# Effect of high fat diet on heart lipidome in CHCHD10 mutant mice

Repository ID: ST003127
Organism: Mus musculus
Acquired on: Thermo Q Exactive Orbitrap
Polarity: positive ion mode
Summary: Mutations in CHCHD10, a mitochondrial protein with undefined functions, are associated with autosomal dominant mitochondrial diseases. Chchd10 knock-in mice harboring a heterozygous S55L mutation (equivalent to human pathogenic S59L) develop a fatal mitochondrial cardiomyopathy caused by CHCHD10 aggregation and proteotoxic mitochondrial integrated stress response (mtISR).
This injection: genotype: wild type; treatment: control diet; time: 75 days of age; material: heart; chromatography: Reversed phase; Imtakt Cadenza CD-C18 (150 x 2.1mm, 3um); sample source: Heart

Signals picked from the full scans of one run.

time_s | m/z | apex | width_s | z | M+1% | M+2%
1480 | 867.7769 | 6.0e5 | 7 | - | - | -
1481 | 858.7894 | 3.3e6 | 11 | 1 | 69 | -
1481 | 895.7692 | 9.0e5 | 8 | - | - | -
1481 | 1001.7897 | 7.2e5 | 6 | - | - | -
1481 | 835.6039 | 6.9e5 | 10 | 1 | 81 | -
1481 | 879.7414 | 6.5e5 | 10 | - | - | -
1481 | 808.5823 | 5.6e5 | 6 | - | - | -
1481 | 998.8141 | 4.4e5 | 7 | - | - | -
1481 | 844.7392 | 3.8e5 | 6 | - | - | -
1482 | 959.8016 | 4.8e6 | 14 | 1 | 58 | -
1482 | 921.7854 | 1.7e6 | 10 | - | - | -
1482 | 1064.9550 | 1.5e6 | 11 | 1 | 84 | -
1482 | 832.7742 | 1.3e6 | 7 | 1 | 64 | -
1482 | 760.5835 | 1.2e6 | 10 | - | - | -
1482 | 905.7569 | 1.2e6 | 13 | - | - | -
1482 | 1011.8343 | 1.1e6 | 22 | 1 | 72 | -
1482 | 915.7749 | 1.1e6 | 11 | - | - | -
1482 | 793.5568 | 7.8e5 | 7 | 1 | 75 | -
1482 | 664.4570 | 7.8e5 | 162 | - | - | -
1482 | 889.7612 | 6.8e5 | 7 | - | - | -
1482 | 627.5334 | 5.3e5 | 10 | - | - | -
1482 | 1090.9724 | 4.6e5 | 11 | - | - | -
1482 | 828.7854 | 4.2e5 | 7 | - | - | -
1482 | 625.5184 | 4.1e5 | 11 | - | - | -
1482 | 341.3045 | 3.5e5 | 5 | - | - | -
1482 | 515.4238 | 3.1e5 | 12 | - | - | -
1482 | 937.7587 | 2.8e5 | 5 | - | - | -
1483 | 838.7840 | 4.3e6 | 16 | 1 | 63 | 20
1483 | 969.8650 | 3.5e6 | 18 | - | - | -
1483 | 1018.8770 | 1.0e6 | 14 | - | - | -
1483 | 1088.8985 | 6.6e5 | 5 | - | - | -
1483 | 664.6023 | 5.1e5 | 10 | - | - | -
1483 | 973.8097 | 4.3e5 | 11 | - | - | -
1483 | 1060.9180 | 3.8e5 | 8 | - | - | -
1483 | 695.0090 | 2.9e5 | 6 | - | - | -
1485 | 1032.8926 | 5.7e6 | 18 | 1 | 65 | -
1485 | 1062.8860 | 8.0e5 | 7 | - | - | -
1485 | 1035.9093 | 5.9e5 | 8 | - | - | -
1485 | 880.7149 | 5.3e5 | 12 | - | - | -
1485 | 870.7531 | 4.7e5 | 16 | 1 | 51 | -
1485 | 751.5615 | 2.7e5 | 6 | - | - | -
1486 | 886.8213 | 5.9e6 | 23 | 1 | 61 | -
1486 | 563.5392 | 1.4e6 | 17 | 1 | 43 | -
1486 | 1058.9060 | 1.2e6 | 18 | 1 | 99 | -
1486 | 1063.8866 | 9.3e5 | 8 | - | - | -
1486 | 794.7223 | 4.9e5 | 8 | - | - | -
1486 | 815.6732 | 4.7e5 | 14 | - | - | -
1486 | 1052.9474 | 3.6e5 | 7 | - | - | -
1487 | 808.7737 | 1.7e6 | 10 | - | - | -
1487 | 673.5902 | 1.2e6 | 11 | 1 | 53 | -
1487 | 865.7619 | 1.0e6 | 7 | - | - | -
1487 | 587.5390 | 9.3e5 | 8 | 1 | 27 | -
1487 | 843.7782 | 7.0e5 | 7 | 1 | 76 | -
1487 | 696.5758 | 6.0e5 | 13 | - | - | -
1487 | 660.9518 | 3.9e5 | 12 | - | - | -
1487 | 535.5081 | 3.5e5 | 10 | - | - | -
1488 | 968.8612 | 4.9e6 | 19 | - | - | -
1488 | 561.5236 | 1.1e6 | 8 | 1 | 49 | -
1488 | 1020.7794 | 9.7e5 | 5 | - | - | -
1488 | 695.5735 | 8.1e5 | 7 | - | - | -
1489 | 631.5651 | 3.8e6 | 11 | 1 | 42 | -
1489 | 1040.9571 | 2.8e6 | 14 | 1 | 67 | -
1489 | 1026.9374 | 1.7e6 | 14 | 1 | 72 | -
1489 | 589.5552 | 8.6e5 | 11 | - | - | -
1489 | 978.7943 | 6.0e5 | 17 | - | - | -
1489 | 869.7937 | 5.7e5 | 14 | - | - | -
1491 | 834.7890 | 4.8e6 | 13 | 1 | 61 | -
1491 | 961.8179 | 4.3e6 | 18 | 1 | 54 | -
1491 | 913.8287 | 1.3e6 | 10 | - | - | -
1491 | 809.7762 | 1.1e6 | 10 | - | - | -
1491 | 1021.8953 | 8.4e5 | 28 | - | - | -
1491 | 537.5237 | 8.3e5 | 11 | - | - | -
1491 | 924.8407 | 3.1e5 | 11 | - | - | -
1492 | 1000.9247 | 5.5e6 | 12 | 1 | 73 | -
1492 | 782.5676 | 4.5e6 | 4 | - | - | -
1492 | 834.6002 | 3.7e6 | 5 | - | - | -
1492 | 792.5526 | 3.0e6 | 5 | 1 | 42 | -
1492 | 994.8749 | 2.4e6 | 22 | 1 | 75 | -
1492 | 951.7764 | 2.0e6 | 13 | 1 | 85 | 31
1492 | 786.5997 | 2.0e6 | 6 | - | - | -
1492 | 768.5544 | 1.8e6 | 7 | - | - | -
1492 | 788.6162 | 1.7e6 | 4 | - | - | -
1492 | 758.5698 | 1.6e6 | 5 | - | - | -
1492 | 905.9284 | 1.5e6 | 8 | - | - | -
1492 | 988.8681 | 1.4e6 | 11 | 1 | 84 | -
1492 | 905.7426 | 1.4e6 | 7 | - | - | -
1492 | 338.3415 | 7.1e5 | 107 | - | - | -
1492 | 632.5285 | 6.1e5 | 160 | - | - | -
1492 | 790.5364 | 5.6e5 | 13 | - | - | -
1492 | 657.5810 | 4.7e5 | 6 | - | - | -
1493 | 605.5499 | 4.8e6 | 11 | 1 | 43 | 11
1493 | 962.9078 | 4.4e6 | 11 | 1 | 63 | 21
1493 | 948.8914 | 3.2e6 | 11 | 1 | 63 | 28
1493 | 905.7591 | 1.8e6 | 13 | - | - | -
1493 | 930.7694 | 1.2e6 | 12 | - | - | -
1493 | 629.5490 | 8.4e5 | 7 | - | - | -
1493 | 941.7916 | 6.8e5 | 11 | - | - | -
1493 | 922.8766 | 6.7e5 | 12 | - | - | -
1493 | 633.5775 | 5.1e5 | 6 | - | - | -
1494 | 925.7606 | 2.3e6 | 13 | 1 | 76 | -
1494 | 962.8546 | 2.1e6 | 12 | 1 | 77 | -
1494 | 579.5344 | 1.6e6 | 11 | 1 | 39 | -
1494 | 899.7440 | 1.1e6 | 11 | 1 | 30 | 22
1494 | 391.2841 | 8.6e5 | 151 | - | - | -
1494 | 388.3420 | 7.8e5 | 194 | - | - | -
1494 | 968.7520 | 5.1e5 | 4 | - | - | -
1495 | 883.7716 | 5.9e6 | 12 | 1 | 53 | 14
1495 | 994.7622 | 7.4e5 | 14 | - | - | -
1495 | 977.7916 | 7.3e5 | 16 | - | - | -
1495 | 1021.7820 | 5.6e5 | 14 | - | - | -
1495 | 1052.9539 | 5.5e5 | 13 | 1 | 88 | -
1495 | 676.9992 | 4.4e5 | 16 | - | - | -
1495 | 1076.8997 | 3.1e5 | 13 | - | - | -
1497 | 936.8921 | 6.8e5 | 11 | 1 | 63 | -
1497 | 383.3668 | 6.7e5 | 10 | 1 | 23 | -
1497 | 618.5131 | 4.3e5 | 147 | - | - | -
1497 | 1025.9306 | 3.8e5 | 6 | - | - | -
1497 | 1058.9975 | 3.3e5 | 8 | - | - | -
1498 | 857.7562 | 1.1e6 | 11 | 1 | 72 | -
1498 | 717.6358 | 8.1e5 | 10 | - | - | -
1498 | 748.5274 | 7.1e5 | 13 | - | - | -
1498 | 877.7368 | 4.4e5 | 8 | - | - | -
1498 | 1093.9921 | 4.3e5 | 10 | - | - | -
1498 | 895.8095 | 4.1e5 | 5 | - | - | -
1498 | 848.8058 | 3.9e5 | 10 | 1 | 60 | -
1498 | 895.7688 | 3.4e5 | 6 | - | - | -
1498 | 942.7949 | 3.1e5 | 8 | - | - | -
1498 | 889.8037 | 3.0e5 | 7 | - | - | -
1499 | 912.8356 | 6.0e6 | 17 | 1 | 60 | -
1499 | 371.3576 | 1.2e6 | 11 | - | - | -
1499 | 1020.8933 | 9.0e5 | 24 | - | - | -
1499 | 1066.9715 | 8.5e5 | 13 | - | - | -
1499 | 879.7426 | 6.2e5 | 14 | - | - | -
1499 | 704.6327 | 5.7e5 | 7 | - | - | -
1499 | 947.7889 | 4.0e5 | 19 | - | - | -
1499 | 794.7231 | 3.5e5 | 5 | - | - | -
1499 | 625.5183 | 3.4e5 | 25 | - | - | -
1499 | 1103.9177 | 3.1e5 | 7 | - | - | -
1499 | 955.7720 | 2.7e5 | 10 | - | - | -
1500 | 970.8778 | 5.8e6 | 14 | 1 | 69 | -
1500 | 1034.9086 | 4.8e6 | 22 | 1 | 66 | -
1500 | 834.6000 | 4.2e6 | 7 | 1 | 58 | -
1500 | 810.5990 | 3.8e6 | 7 | 1 | 51 | -
1500 | 760.5836 | 3.0e6 | 7 | 1 | 42 | -
1500 | 808.5805 | 2.3e6 | 6 | - | - | -
1500 | 987.8324 | 2.1e6 | 14 | 1 | 58 | -
1500 | 787.6028 | 1.2e6 | 7 | - | - | -
1500 | 769.5556 | 6.9e5 | 11 | - | - | -
1500 | 795.5729 | 4.4e5 | 7 | - | - | -
1500 | 766.5781 | 3.7e5 | 5 | - | - | -
1500 | 821.7417 | 3.3e5 | 19 | - | - | -
1500 | 1050.9387 | 3.0e5 | 13 | 1 | 66 | -
1500 | 822.7905 | 2.9e5 | 12 | 1 | 47 | -
1500 | 649.5913 | 2.8e5 | 7 | - | - | -
1501 | 671.5729 | 2.7e6 | 8 | 1 | 54 | 16
1501 | 891.7779 | 4.2e5 | 23 | 1 | 66 | -
1501 | 1092.9882 | 3.9e5 | 10 | - | - | -
1501 | 386.3775 | 3.4e5 | 10 | - | - | -
1503 | 1013.8498 | 1.0e6 | 14 | 1 | 63 | -
1503 | 943.8080 | 5.8e5 | 23 | 1 | 82 | -
1503 | 1039.8658 | 2.7e5 | 13 | - | - | -
1504 | 892.8318 | 5.4e6 | 11 | 1 | 66 | 24
1504 | 693.6363 | 8.9e5 | 7 | - | - | -
1504 | 917.7912 | 6.2e5 | 13 | - | - | -
1504 | 855.7405 | 4.5e5 | 17 | - | - | -
1504 | 931.7718 | 4.2e5 | 21 | - | - | -
1504 | 1181.0401 | 4.2e5 | 13 | 1 | 80 | -
1504 | 865.7634 | 3.6e5 | 11 | 1 | 71 | -
1504 | 1155.0245 | 3.4e5 | 13 | 1 | 115 | -
1504 | 675.6065 | 3.3e5 | 7 | - | - | -
1504 | 397.3823 | 2.9e5 | 7 | - | - | -
1504 | 839.7461 | 2.7e5 | 16 | - | - | -
1505 | 866.8156 | 1.9e6 | 13 | 1 | 54 | 14
1505 | 1060.9239 | 9.7e5 | 18 | 1 | 87 | -
1505 | 778.7638 | 2.8e5 | 13 | 1 | 55 | -
1505 | 809.7776 | 2.7e5 | 5 | - | - | -
1506 | 1022.9060 | 1.0e6 | 14 | 1 | 91 | -
1506 | 1090.9153 | 9.0e5 | 10 | 1 | 85 | 32
1506 | 718.6484 | 7.7e5 | 7 | 1 | 46 | -
1506 | 804.7801 | 5.2e5 | 10 | 1 | 57 | -
1507 | 589.5549 | 2.0e6 | 11 | 1 | 54 | -
1507 | 856.8110 | 7.1e5 | 11 | 1 | 75 | -
1507 | 550.6288 | 3.0e5 | 150 | - | - | -
1507 | 995.8367 | 2.7e5 | 12 | 1 | 70 | -
1507 | 903.7420 | 2.6e5 | 11 | - | - | -
1509 | 563.5393 | 4.1e6 | 8 | 1 | 43 | -
1509 | 1042.9715 | 3.1e6 | 10 | 1 | 75 | 31
1509 | 1028.9561 | 2.4e6 | 11 | 1 | 68 | -
1509 | 996.8918 | 2.0e6 | 17 | 1 | 84 | -
1509 | 845.7942 | 8.0e5 | 10 | 1 | 65 | -
1509 | 893.7923 | 7.8e5 | 11 | 1 | 67 | -
1509 | 1068.9855 | 7.6e5 | 12 | 1 | 87 | -
1509 | 946.9159 | 4.9e5 | 7 | 1 | 80 | -
1509 | 871.8110 | 4.1e5 | 10 | 1 | 82 | -
1510 | 1016.9550 | 4.2e6 | 8 | 1 | 60 | 24
1510 | 990.8871 | 3.2e6 | 10 | 1 | 63 | -
1510 | 989.8487 | 2.3e6 | 11 | - | - | -
1510 | 867.7765 | 1.8e6 | 11 | 1 | 59 | -
1510 | 979.8067 | 1.5e6 | 8 | 1 | 65 | 27
1510 | 841.7608 | 1.3e6 | 10 | 1 | 71 | 24
